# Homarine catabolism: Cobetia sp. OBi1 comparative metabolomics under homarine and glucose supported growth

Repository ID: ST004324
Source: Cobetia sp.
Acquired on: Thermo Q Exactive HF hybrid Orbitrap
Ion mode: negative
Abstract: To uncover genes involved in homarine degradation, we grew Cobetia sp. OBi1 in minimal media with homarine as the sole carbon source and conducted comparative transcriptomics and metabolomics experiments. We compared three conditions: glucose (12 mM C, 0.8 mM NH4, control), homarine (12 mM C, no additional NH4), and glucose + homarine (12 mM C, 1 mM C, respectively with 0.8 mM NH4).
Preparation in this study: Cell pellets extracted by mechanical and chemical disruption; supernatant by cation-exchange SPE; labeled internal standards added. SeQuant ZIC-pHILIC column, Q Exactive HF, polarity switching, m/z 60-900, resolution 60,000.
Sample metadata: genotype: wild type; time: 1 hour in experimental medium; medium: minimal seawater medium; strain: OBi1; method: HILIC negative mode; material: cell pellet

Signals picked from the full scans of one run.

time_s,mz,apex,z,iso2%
686,114.935,2.4e5,-,-
687,487.366,2.0e5,-,-
687,487.344,1.2e5,-,-
687,568.205,9.9e4,-,-
687,186.025,9.8e4,-,-
687,379.978,6.3e4,-,-
687,357.134,6.0e4,-,-
687,349.019,5.5e4,-,-
688,103.052,9.5e4,-,-
689,61.027,1.2e5,-,-
689,129.091,6.5e4,-,-
690,134.864,2.5e5,-,-
690,125.899,1.8e5,-,-
690,228.070,1.2e5,-,-
690,134.046,1.1e5,-,-
690,169.030,9.0e4,-,-
690,298.034,7.8e4,-,-
691,184.001,1.2e5,-,-
691,346.872,1.2e5,-,-
692,125.899,1.8e5,-,-
692,245.971,9.8e4,-,-
692,127.896,9.3e4,-,-
693,61.115,2.3e5,-,-
693,100.039,1.5e5,-,-
693,337.063,1.4e5,-,-
693,122.024,5.0e4,-,-
693,499.199,2.0e5,-,-
693,227.088,8.2e4,-,-
693,416.145,6.6e4,-,-
693,258.039,6.3e4,-,-
693,326.109,5.6e4,-,-
694,96.008,1.5e5,-,-
694,321.011,8.1e4,-,-
694,399.155,8.0e4,-,-
694,188.962,8.0e4,-,-
694,266.940,7.6e4,-,-
694,465.141,7.2e4,-,-
694,68.024,4.8e4,-,-
695,61.036,8.9e4,-,-
696,94.962,5.4e4,-,-
696,227.057,3.5e4,-,-
697,78.958,2.3e5,-,-
697,81.045,1.9e5,-,-
697,130.040,1.5e5,-,-
697,149.046,6.8e4,-,-
697,76.987,6.8e4,-,-
697,78.966,6.6e4,-,-
697,69.008,6.3e4,-,-
698,156.066,1.8e5,-,-
698,212.018,9.8e4,-,-
698,572.224,7.6e4,-,-
698,280.021,6.7e4,-,-
698,243.099,6.4e4,-,-
698,382.101,5.3e4,-,-
698,109.941,3.9e4,-,-
698,239.140,3.4e4,-,-
699,486.187,2.8e5,-,-
699,301.065,2.3e5,-,-
699,392.033,1.2e5,-,-
699,283.629,7.2e4,-,-
699,341.109,5.2e4,-,-
699,160.051,4.6e4,-,-
699,116.024,3.0e4,-,-
700,114.935,2.1e5,-,-
700,148.112,1.3e5,-,-
700,283.639,1.0e5,-,-
700,160.061,8.8e4,-,-
700,323.047,6.3e4,-,-
700,300.980,3.4e4,-,-
700,104.034,3.0e4,-,-
701,108.529,1.6e5,-,-
701,245.078,1.6e5,-,-
701,383.973,9.9e4,-,-
701,171.019,7.1e4,-,-
701,240.049,6.6e4,-,-
702,61.001,1.8e5,-,-
702,148.051,9.9e4,-,-
702,133.026,9.2e4,-,-
702,157.011,8.7e4,-,-
702,120.019,3.3e4,-,-
703,212.877,7.2e4,-,-
703,211.277,7.0e4,-,-
703,142.050,4.2e4,-,-
704,272.883,4.9e4,-,-
704,169.986,3.1e4,-,-
705,114.019,2.2e5,-,-
706,205.960,6.3e4,-,-
706,329.108,5.3e4,-,-
706,159.011,4.4e4,-,-
706,139.937,3.9e4,-,-
707,131.035,2.0e5,-,-
707,122.035,1.7e5,-,-
707,61.116,1.6e5,-,-
707,107.043,1.6e5,-,-
707,124.051,1.4e5,-,-
707,147.067,1.1e5,-,-
707,93.008,9.8e4,-,-
707,162.067,8.6e4,-,-
707,172.062,7.5e4,-,-
707,108.039,4.8e4,-,-
707,165.077,4.4e4,-,-
708,148.051,1.9e5,-,-
708,130.040,1.6e5,-,-
708,133.051,1.5e5,-,-
708,157.051,1.5e5,-,-
708,186.078,1.3e5,-,-
708,212.133,9.0e4,-,-
708,121.040,8.6e4,-,-
708,198.078,7.2e4,-,-
708,89.013,5.7e4,-,-
708,190.073,5.4e4,-,-
708,227.085,5.4e4,-,-
708,95.984,5.0e4,-,-
708,94.997,4.5e4,-,-
708,138.030,3.6e4,-,-
708,166.061,3.3e4,-,-
708,135.067,3.2e4,-,-
709,235.953,1.4e5,-,-
709,157.011,5.9e4,-,-
709,146.097,3.2e4,-,-
710,171.067,1.9e5,-,-
710,239.017,1.0e5,-,-
710,203.067,7.5e4,-,-
710,173.046,7.5e4,-,-
710,116.024,7.2e4,-,-
710,196.070,5.8e4,-,-
710,112.039,5.5e4,-,-
710,194.004,5.3e4,-,-
710,161.082,4.4e4,-,-
710,110.024,4.3e4,-,-
710,201.078,4.2e4,-,-
710,135.055,4.0e4,-,-
710,123.019,3.9e4,-,-
710,80.974,3.8e4,-,-
710,140.993,3.4e4,-,-
710,191.056,3.0e4,-,-
711,211.001,1.6e5,-,-
711,195.906,4.1e4,-,-
711,348.054,4.1e4,-,-
711,185.010,3.1e4,-,-
712,63.961,3.6e4,-,-
713,154.061,6.3e4,-,-
714,310.902,1.2e5,-,-
714,155.058,7.3e4,-,-
714,155.946,7.1e4,-,-
714,208.020,4.2e4,-,-
714,143.034,3.2e4,-,-
715,174.954,1.9e5,-,-
715,234.932,6.1e4,-,-
715,292.892,5.9e4,-,-
715,271.023,4.2e4,-,-
715,61.009,3.8e4,-,-
715,174.040,3.1e4,-,-
716,156.943,6.0e4,-,-
716,200.997,4.8e4,-,-
716,94.997,4.5e4,-,-
716,229.083,3.8e4,-,-
717,232.924,2.6e5,-,-
717,175.024,6.2e4,-,-
717,531.242,5.3e4,-,-
717,135.035,3.8e4,-,-
717,296.086,3.6e4,-,-
718,114.935,2.3e5,-,-
718,192.988,9.6e4,-,-
718,215.009,9.0e4,-,-
718,134.972,4.7e4,-,-
719,82.040,2.2e5,-,-
719,116.959,3.3e4,-,-
720,429.125,1.1e5,-,-
720,326.961,5.4e4,-,-
721,248.078,6.3e4,-,-
722,245.114,7.5e4,-,-
723,208.934,2.2e5,-,-
723,80.916,1.7e5,-,-
723,78.918,1.6e5,-,-
723,134.046,1.2e5,-,-
723,210.931,8.2e4,-,-
723,132.867,7.2e4,-,-
723,157.061,7.2e4,-,-
723,134.864,5.4e4,-,-
723,61.004,4.6e4,-,-
724,169.011,8.6e4,-,-
724,94.962,4.4e4,-,-
724,398.972,4.1e4,-,-
724,117.091,4.0e4,-,-
725,110.024,3.3e4,-,-
726,85.028,2.1e5,-,-
726,320.995,8.0e4,-,-
726,286.912,5.0e4,-,-
726,61.010,3.9e4,-,-
726,160.949,3.0e4,-,-
727,78.918,1.9e5,-,-
727,102.027,1.7e5,-,-
727,337.056,1.0e5,-,-
727,328.981,5.3e4,-,-
727,156.996,4.5e4,-,-
727,251.003,4.5e4,-,-
727,209.024,4.0e4,-,-
727,84.990,3.1e4,-,-
727,139.975,3.0e4,-,-
